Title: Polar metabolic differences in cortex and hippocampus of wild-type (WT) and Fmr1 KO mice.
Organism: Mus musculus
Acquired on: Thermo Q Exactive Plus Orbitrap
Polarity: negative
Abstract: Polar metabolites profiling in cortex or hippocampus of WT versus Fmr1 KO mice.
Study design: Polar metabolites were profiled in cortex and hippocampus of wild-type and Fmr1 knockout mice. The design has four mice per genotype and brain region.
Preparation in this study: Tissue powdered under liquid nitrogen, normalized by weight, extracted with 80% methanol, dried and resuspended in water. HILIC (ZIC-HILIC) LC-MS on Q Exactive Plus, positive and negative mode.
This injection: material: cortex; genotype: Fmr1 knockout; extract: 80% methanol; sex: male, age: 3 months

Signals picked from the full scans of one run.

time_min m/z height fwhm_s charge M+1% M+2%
1.59 103.668 3.3e4 6 - - -
1.59 481.750 3.0e4 13 - - -
1.60 326.188 1.8e5 29 - - -
1.60 482.756 1.3e5 19 2 40 -
1.60 304.236 9.3e4 19 1 14 -
1.60 313.165 5.8e4 25 - - -
1.60 468.239 4.2e4 16 - - -
1.60 511.305 3.8e4 14 1 25 -
1.60 507.273 3.8e4 16 - - -
1.62 132.056 3.3e5 9 - - -
1.62 145.051 3.0e5 7 - - -
1.62 918.559 2.5e5 12 - - -
1.62 91.029 2.2e5 4 - - -
1.62 103.501 2.1e5 12 - - -
1.62 103.557 2.1e5 12 - - -
1.62 131.035 2.0e5 6 - - -
1.62 229.498 1.8e5 12 - - -
1.62 134.035 1.8e5 9 - - -
1.62 910.477 1.7e5 10 2 93 -
1.62 945.507 1.6e5 16 2 119 -
1.62 229.372 1.6e5 12 - - -
1.62 918.235 1.6e5 7 3 178 -
1.62 928.975 1.4e5 22 2 64 -
1.62 121.051 1.3e5 9 - - -
1.62 133.051 1.3e5 7 - - -
1.62 531.273 1.3e5 18 1 31 -
1.62 313.079 1.2e5 5 - - -
1.62 186.078 1.2e5 6 - - -
1.62 919.080 1.2e5 13 - - -
1.62 150.066 1.1e5 10 - - -
1.62 229.623 1.1e5 12 - - -
1.62 919.061 1.0e5 10 - - -
1.62 162.066 9.1e4 7 - - -
1.62 108.019 8.7e4 9 - - -
1.62 327.233 7.7e4 16 1 19 -
1.62 748.989 7.6e4 12 - - -
1.62 736.988 7.0e4 16 2 94 -
1.62 749.997 6.9e4 9 - - -
1.62 103.500 5.7e4 12 - - -
1.62 103.555 5.6e4 13 - - -
1.62 124.050 5.3e4 6 - - -
1.62 481.258 5.3e4 11 - - -
1.62 811.914 4.4e4 7 - - -
1.62 96.055 4.3e4 6 - - -
1.62 295.228 3.8e4 34 - - -
1.62 610.646 1.3e5 9 3 93 -
1.62 483.273 1.0e5 16 - - -
1.62 319.228 5.7e4 12 1 23 -
1.62 679.010 4.1e4 6 3 127 -
1.62 283.251 3.2e4 16 - - -
1.64 482.254 2.4e5 20 1 21 -
1.64 924.484 1.8e5 12 2 118 -
1.64 917.732 1.6e5 7 3 243 -
1.64 958.516 1.3e5 13 2 98 -
1.64 620.661 1.2e5 9 3 91 -
1.64 271.228 9.5e4 20 - - -
1.64 521.734 9.0e4 6 1 51 -
1.64 229.309 8.9e4 12 - - -
1.64 307.158 8.3e4 14 - - -
1.64 724.485 6.5e4 12 - - -
1.64 267.153 5.3e4 14 - - -
1.64 337.133 5.2e4 16 - - -
1.64 100.442 3.9e4 10 - - -
1.64 265.133 3.3e4 14 - - -
1.64 251.096 2.9e4 9 - - -
1.64 239.105 2.9e4 6 - - -
1.64 524.300 1.7e5 23 1 27 -
1.64 267.233 5.3e4 42 - - -
1.64 510.292 4.4e4 20 - - -
1.64 294.651 3.3e4 7 - - -
1.64 644.293 3.2e4 20 - - -
1.66 736.357 3.2e5 10 3 80 -
1.66 267.144 2.0e5 16 - - -
1.66 312.172 1.9e5 27 1 12 -
1.66 228.205 1.2e5 16 - - -
1.66 920.994 1.1e5 13 - - -
1.66 299.259 6.0e4 23 1 21 -
1.66 261.646 4.6e4 6 - - -
1.66 279.127 3.4e4 10 - - -
1.66 223.170 3.1e4 10 - - -
1.66 363.241 3.0e4 20 - - -
1.67 253.217 1.8e5 26 1 22 32
1.67 573.295 6.3e4 27 - - -
1.67 335.223 3.9e4 16 - - -
1.67 334.206 3.1e4 12 - - -
1.69 925.477 3.4e5 12 2 105 -
1.69 130.040 2.0e5 10 - - -
1.69 946.518 1.5e5 12 - - -
1.69 522.284 1.3e5 20 - - -
1.69 252.074 8.8e4 8 - - -
1.69 522.237 7.3e4 19 2 63 -
1.69 327.180 4.7e4 33 - - -
1.69 225.089 4.4e4 4 - - -
1.69 220.178 4.3e4 7 - - -
1.69 388.253 4.0e4 17 - - -
1.69 960.031 3.8e4 9 - - -
1.69 250.145 3.7e4 19 - - -
1.69 371.255 3.7e4 17 - - -
1.69 228.089 3.5e4 4 - - -
1.69 283.192 3.3e4 22 - - -
1.69 237.089 3.2e4 4 - - -
1.69 484.277 3.1e4 17 - - -
1.71 721.680 2.0e5 19 3 101 -
1.71 213.185 1.8e5 14 - - -
1.71 928.468 1.5e5 25 - - -
1.71 257.240 1.3e5 26 - - -
1.71 279.197 1.0e5 10 1 22 -
1.71 737.494 7.5e4 12 - - -
1.71 80.300 7.3e4 10 - - -
1.71 821.574 5.8e4 9 - - -
1.71 284.223 5.5e4 13 - - -
1.71 241.181 5.4e4 17 - - -
1.71 195.138 4.8e4 10 - - -
1.71 623.195 4.5e4 13 1 26 -
1.71 570.275 4.2e4 22 - - -
1.71 138.019 4.0e4 17 - - -
1.71 500.278 3.0e4 25 - - -
1.71 152.995 2.9e4 6 - - -
1.71 241.072 2.9e4 9 - - -
1.72 248.080 7.2e4 18 - - -
1.72 239.165 4.5e4 12 - - -
1.72 544.268 3.2e4 19 - - -
1.74 215.165 6.6e4 14 - - -
1.74 906.636 4.4e4 9 - - -
1.74 435.252 6.2e4 25 1 23 -
1.74 236.096 5.9e4 9 - - -
1.74 225.186 5.8e4 16 - - -
1.74 478.294 3.2e4 27 - - -
1.76 185.154 3.2e5 13 1 14 -
1.76 91.029 2.1e5 6 - - -
1.76 569.272 1.9e5 22 - - -
1.76 120.055 1.8e5 13 - - -
1.76 105.045 1.4e5 16 - - -
1.76 136.050 1.3e5 6 - - -
1.76 123.055 1.1e5 12 - - -
1.76 118.040 1.0e5 6 - - -
1.76 733.034 9.5e4 13 - - -
1.76 81.044 8.8e4 6 - - -
1.76 452.278 8.7e4 23 - - -
1.76 643.289 7.6e4 22 - - -
1.76 80.263 7.1e4 10 - - -
1.76 271.207 4.8e4 10 - - -
1.76 136.996 4.3e4 19 - - -
1.76 891.644 4.2e4 6 - - -
1.76 93.016 3.9e4 9 - - -
1.76 274.112 6.4e4 9 - - -
1.76 523.287 3.2e4 26 - - -
1.78 269.139 1.7e5 10 1 19 -
1.78 211.133 1.1e5 16 - - -
1.78 480.310 1.0e5 29 - - -
1.78 183.138 7.7e4 13 - - -
1.78 584.358 7.1e4 32 - - -
1.78 197.154 5.2e4 14 - - -
1.78 207.139 4.1e4 13 - - -
1.78 209.118 3.7e4 10 - - -
1.78 243.196 3.4e4 14 - - -
1.79 233.118 1.6e5 13 1 24 -
1.79 249.149 4.3e4 16 - - -
1.79 496.268 3.1e4 25 - - -
1.81 315.196 2.9e5 12 1 20 -
1.81 209.154 1.1e5 12 - - -
1.81 213.149 7.0e4 14 - - -
1.81 450.207 5.5e4 14 - - -
1.81 167.107 5.4e4 9 - - -
1.81 189.127 4.9e4 9 - - -
1.81 905.472 3.1e4 6 - - -
1.81 81.338 3.0e4 7 - - -
1.81 251.129 5.4e4 11 - - -
1.81 263.129 4.5e4 11 - - -
1.81 290.188 3.5e4 16 - - -
1.81 436.283 3.1e4 20 - - -
1.81 560.288 3.0e4 16 1 53 -
1.81 494.326 3.0e4 25 - - -
1.83 253.145 1.3e5 10 1 14 -
1.83 80.300 1.1e5 9 - - -
1.83 582.342 5.6e4 32 1 33 -
1.83 187.133 4.9e4 17 - - -
1.83 188.111 4.1e4 6 - - -
1.83 414.213 3.7e4 12 1 20 -
1.83 792.598 2.9e4 10 - - -
1.86 409.236 1.8e5 21 - - -
1.86 169.122 8.5e4 13 - - -
1.86 334.211 8.0e4 13 - - -
1.86 80.337 7.2e4 9 - - -
1.86 149.009 5.5e4 13 - - -
1.86 165.091 3.5e4 10 - - -
1.86 191.107 3.1e4 9 - - -
1.88 165.040 2.7e5 17 - - -
1.88 128.034 1.9e5 91 - - -
1.88 929.475 5.7e4 12 - - -
1.88 219.602 4.8e4 10 - - -
1.88 116.927 4.6e4 22 - - -
1.88 115.039 4.5e4 19 - - -
1.88 162.066 4.5e4 6 - - -
1.88 349.002 4.3e4 15 - - -
1.88 183.102 4.2e4 6 - - -
1.88 749.494 4.1e4 9 - - -
1.88 137.060 4.0e4 13 - - -
1.88 342.240 3.4e4 13 - - -
1.88 795.559 3.4e4 13 - - -
